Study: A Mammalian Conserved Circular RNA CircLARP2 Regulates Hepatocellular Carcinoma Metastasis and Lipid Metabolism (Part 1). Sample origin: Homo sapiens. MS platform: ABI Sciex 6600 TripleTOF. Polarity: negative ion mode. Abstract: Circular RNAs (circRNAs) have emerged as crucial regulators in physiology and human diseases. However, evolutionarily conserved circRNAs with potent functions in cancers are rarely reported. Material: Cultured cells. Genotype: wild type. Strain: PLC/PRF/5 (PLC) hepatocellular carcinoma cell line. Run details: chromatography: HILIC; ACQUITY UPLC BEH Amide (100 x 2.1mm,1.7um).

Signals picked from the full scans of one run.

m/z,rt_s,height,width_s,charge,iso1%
320.1470,337,1.2e3,3,-,-
387.1003,337,1.1e3,5,-,-
328.1228,338,8.2e3,5,1,17
159.0770,338,8.0e3,4,1,7
187.1075,338,7.4e3,6,-,-
929.4550,338,2.9e3,5,1,56
398.1756,338,1.8e3,3,-,-
196.0615,338,1.8e3,8,-,-
729.4130,338,1.7e3,4,1,51
72.9926,338,1.7e3,15,-,-
137.0375,338,1.3e3,6,-,-
371.1946,338,1.2e3,7,-,-
370.1478,338,1.2e3,3,-,-
334.1200,338,1.2e3,4,-,-
590.3046,338,1.2e3,7,1,44
149.0452,339,9.7e3,6,1,7
481.1914,339,3.8e3,4,-,-
76.9698,339,3.6e3,5,-,-
929.4647,339,2.7e3,6,1,62
343.0521,339,2.6e3,5,-,-
89.0258,339,2.1e3,12,-,-
305.0221,339,1.7e3,5,-,-
367.2113,339,1.7e3,6,-,-
985.5083,339,1.2e3,6,-,-
254.0757,339,1.2e3,5,-,-
281.1064,339,1.1e3,4,-,-
420.1976,339,7.6e3,4,-,-
175.0707,339,5.9e3,6,-,-
229.0795,339,5.6e3,4,-,-
227.0741,339,2.6e3,4,-,-
221.0672,339,1.4e3,6,-,-
366.1185,340,1.0e4,6,1,14
145.0611,340,3.2e3,6,-,-
146.0831,340,2.9e3,6,-,-
116.0455,340,2.5e3,5,-,-
230.1127,340,2.1e3,6,-,-
564.2570,340,2.0e3,3,-,-
670.3553,340,2.0e3,4,-,-
300.1195,340,1.8e3,3,-,-
559.1686,340,1.7e3,3,-,-
201.0259,340,1.4e3,10,-,-
342.1368,340,1.4e3,4,-,-
293.0838,340,1.3e3,4,-,-
274.0631,340,1.2e3,3,-,-
366.1221,341,6.3e3,4,1,22
363.0780,341,1.8e3,18,-,-
222.0363,341,1.4e3,7,-,-
501.6651,341,1.3e3,4,-,-
220.1224,341,1.1e3,5,-,-
514.6824,341,1.1e3,6,-,-
276.0687,342,9.0e3,6,-,-
214.0336,342,4.6e3,8,-,-
388.1464,342,4.3e3,5,1,18
330.1261,342,3.7e3,6,-,-
189.0886,342,3.3e3,6,-,-
398.1276,342,2.7e3,3,-,-
296.0871,342,2.5e3,13,-,-
279.1555,342,2.2e3,4,-,-
339.1393,342,1.7e3,12,-,-
371.1565,342,1.4e3,4,-,-
281.0718,342,7.8e3,8,1,17
118.5592,342,3.2e3,5,-,-
542.1719,342,2.3e3,6,-,-
564.1382,342,1.2e3,12,-,-
541.1732,343,1.0e4,6,1,20
422.1120,343,4.6e3,8,-,-
482.1348,343,4.1e3,6,-,-
117.6879,343,3.5e3,12,-,-
158.0440,343,3.5e3,12,-,-
258.2835,343,2.6e3,10,-,-
306.0839,343,2.1e3,11,-,-
441.2014,343,1.9e3,5,-,-
823.2575,343,1.8e3,6,1,36
277.0656,343,1.7e3,9,-,-
698.1928,343,1.2e3,8,-,-
343.0901,343,1.1e3,3,-,-
406.1842,344,9.4e3,4,1,25
682.2131,344,5.2e3,6,1,30
498.2572,344,2.6e3,6,-,-
341.0993,344,2.3e3,5,-,-
563.1579,344,1.7e3,10,-,-
764.2136,344,1.6e3,4,1,43
547.2296,344,1.4e3,5,-,-
705.1813,344,1.1e3,12,-,-
161.0454,344,9.6e3,5,-,-
332.1252,344,8.5e3,5,1,21
241.0130,344,6.2e3,4,-,-
346.1223,344,3.6e3,5,1,28
315.0977,344,2.2e3,5,-,-
903.4739,344,1.6e3,5,2,97
382.0517,344,1.4e3,3,-,-
166.0448,344,1.3e3,5,-,-
736.1836,344,1.2e3,3,-,-
393.0935,344,1.2e3,8,-,-
469.1378,344,1.2e3,4,-,-
262.0940,344,1.2e3,6,-,-
456.1357,344,1.2e3,5,-,-
176.0106,344,1.1e3,6,-,-
293.1140,345,9.5e3,5,1,19
205.0817,345,5.7e3,5,-,-
347.0743,345,4.7e3,7,1,21
244.0969,345,4.3e3,10,-,-
438.1400,345,2.2e3,7,-,-
246.0967,345,1.5e3,6,-,-
504.1166,345,1.3e3,15,-,-
439.1553,345,1.2e3,6,-,-
319.0939,346,8.9e3,4,1,19
485.1961,346,4.7e3,4,-,-
171.1380,346,1.4e3,15,-,-
661.3345,346,1.4e3,4,-,-
486.2053,346,1.3e3,5,-,-
297.0483,346,1.1e3,10,-,-
127.0512,346,8.1e3,7,-,-
268.0906,346,8.0e3,6,-,-
416.2155,346,7.6e3,5,1,25
305.0832,346,5.3e3,6,-,-
557.1465,346,2.3e3,8,1,19
252.0544,346,2.2e3,6,-,-
549.0872,346,1.4e3,5,-,-
301.1523,347,7.3e3,6,1,26
912.4882,347,1.8e3,5,1,47
580.3107,347,1.3e3,8,1,47
89.0238,347,1.2e3,38,-,-
401.2059,347,1.2e3,8,-,-
152.9952,348,1.0e4,4,-,-
513.0790,348,6.5e3,3,-,-
618.2765,348,3.1e3,3,-,-
1012.0734,348,2.4e3,3,1,79
527.1224,348,2.4e3,4,1,26
244.2807,348,2.1e3,4,-,-
341.0270,348,1.2e3,3,-,-
582.2482,348,1.2e3,6,-,-
78.9589,349,7.1e3,5,-,-
357.1740,349,4.2e3,6,-,-
131.0818,349,3.9e3,7,-,-
918.4722,349,3.0e3,5,1,66
899.5071,349,2.5e3,6,1,24
171.0058,349,2.4e3,4,-,-
278.0875,349,1.4e3,3,-,-
327.0862,349,4.7e3,6,-,-
813.4165,349,4.5e3,4,1,47
156.0274,349,4.1e3,10,-,-
239.0793,349,1.7e3,4,-,-
644.2959,349,1.5e3,3,-,-
62.9630,349,1.5e3,3,-,-
447.7417,349,1.5e3,4,-,-
983.5230,350,9.6e3,4,1,49
357.1796,350,5.4e3,6,-,-
371.1921,350,2.8e3,6,-,-
347.1588,350,2.6e3,5,-,-
185.0937,350,2.3e3,6,-,-
356.1046,350,1.8e3,6,-,-
241.0899,350,1.8e3,4,-,-
627.3124,350,1.6e3,5,-,-
138.0189,350,1.2e3,8,-,-
73.0299,350,1.1e3,14,-,-
469.2417,351,5.8e3,6,1,20
331.1615,351,3.6e3,5,1,24
337.1048,351,3.5e3,5,1,27
701.4223,351,3.2e3,5,1,32
73.7998,351,2.3e3,8,-,-
158.0073,351,1.9e3,8,-,-
515.2364,351,1.6e3,4,1,51
343.1209,351,1.3e3,11,-,-
232.0954,351,7.0e3,5,1,12
406.1854,351,2.8e3,6,-,-
742.3738,351,2.6e3,5,-,-
507.2323,351,1.9e3,3,-,-
421.1942,351,1.7e3,3,-,-
373.1353,351,1.5e3,3,1,40
743.3866,351,1.5e3,4,-,-
94.9800,351,1.3e3,23,-,-
176.0093,351,1.3e3,16,-,-
362.1773,351,1.1e3,4,-,-
171.0387,352,8.8e3,6,1,8
303.1193,352,6.0e3,7,-,-
232.0904,352,5.9e3,5,-,-
213.0177,352,3.9e3,7,-,-
244.1009,352,3.3e3,6,-,-
287.1370,352,3.1e3,5,-,-
799.4135,352,2.8e3,7,1,50
241.0102,352,2.8e3,6,-,-
291.0899,352,2.4e3,7,-,-
774.9029,352,1.9e3,4,2,69
158.0105,352,1.5e3,8,-,-
655.3487,352,1.3e3,5,-,-
317.1498,352,1.3e3,8,-,-
321.1024,352,1.3e3,8,-,-
137.0354,352,1.2e3,21,-,-
109.0400,352,1.2e3,11,-,-
644.3744,352,1.2e3,4,2,50
166.0479,352,1.2e3,10,-,-
216.0993,353,1.0e4,6,-,-
245.0954,353,9.5e3,6,-,-
726.3809,353,9.4e3,5,1,35
241.1189,353,5.9e3,4,-,-
180.0664,353,5.7e3,15,-,-
485.3089,353,5.0e3,5,1,33
179.0553,353,4.1e3,13,-,-
331.0414,353,3.8e3,6,-,-
